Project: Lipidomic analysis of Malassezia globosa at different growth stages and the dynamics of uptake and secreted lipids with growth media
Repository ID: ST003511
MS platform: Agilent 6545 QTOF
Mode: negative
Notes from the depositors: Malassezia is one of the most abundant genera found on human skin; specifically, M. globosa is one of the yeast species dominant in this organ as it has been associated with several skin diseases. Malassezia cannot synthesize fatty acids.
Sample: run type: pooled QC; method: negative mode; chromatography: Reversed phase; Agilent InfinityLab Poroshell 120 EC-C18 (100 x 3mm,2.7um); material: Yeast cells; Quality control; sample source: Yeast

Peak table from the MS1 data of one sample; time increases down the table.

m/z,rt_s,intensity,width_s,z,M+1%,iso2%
149.004,595,1.1e3,9,-,-,-
749.535,595,1.3e3,4,1,64,-
1374.084,596,1.7e3,4,1,83,39
489.320,596,1.1e3,1,-,-,-
177.001,596,1.1e3,6,-,-,-
531.318,597,1.7e3,7,1,42,-
234.026,597,1.6e3,4,-,-,-
489.316,599,1.4e3,9,-,-,-
247.023,599,1.1e3,2,-,-,-
116.025,599,1.3e3,9,-,-,-
128.998,599,1.2e3,10,-,-,-
104.997,600,1.5e3,5,-,-,-
107.025,601,1.1e3,7,-,-,-
230.014,601,1.2e3,2,-,-,-
123.902,603,1.8e3,4,-,-,-
848.529,605,1.1e3,2,-,-,-
780.542,605,1.7e3,4,1,71,-
756.562,605,1.2e3,4,1,53,-
798.553,605,1.2e3,4,-,-,-
129.021,606,2.1e3,13,-,-,-
489.316,608,1.9e3,5,-,-,-
218.031,609,2.1e3,3,-,-,-
247.025,611,1.9e3,7,-,-,-
233.030,611,1.0e3,8,-,-,-
383.355,611,1.5e3,4,-,-,-
125.900,611,1.2e3,8,-,-,-
207.010,615,1.1e3,8,-,-,-
128.998,615,1.0e3,4,-,-,-
230.014,616,1.1e3,3,-,-,-
246.027,617,1.6e3,9,-,-,-
248.972,617,2.3e3,23,-,-,-
206.014,617,1.2e3,14,-,-,-
805.985,617,1.0e3,3,-,-,-
103.002,618,1.9e3,8,-,-,-
168.836,618,1.5e3,2,-,-,-
139.006,620,1.6e3,2,-,-,-
278.034,621,1.1e3,4,-,-,-
132.013,621,1.4e3,2,-,-,-
235.024,622,1.2e3,12,-,-,-
161.004,622,1.2e3,4,-,-,-
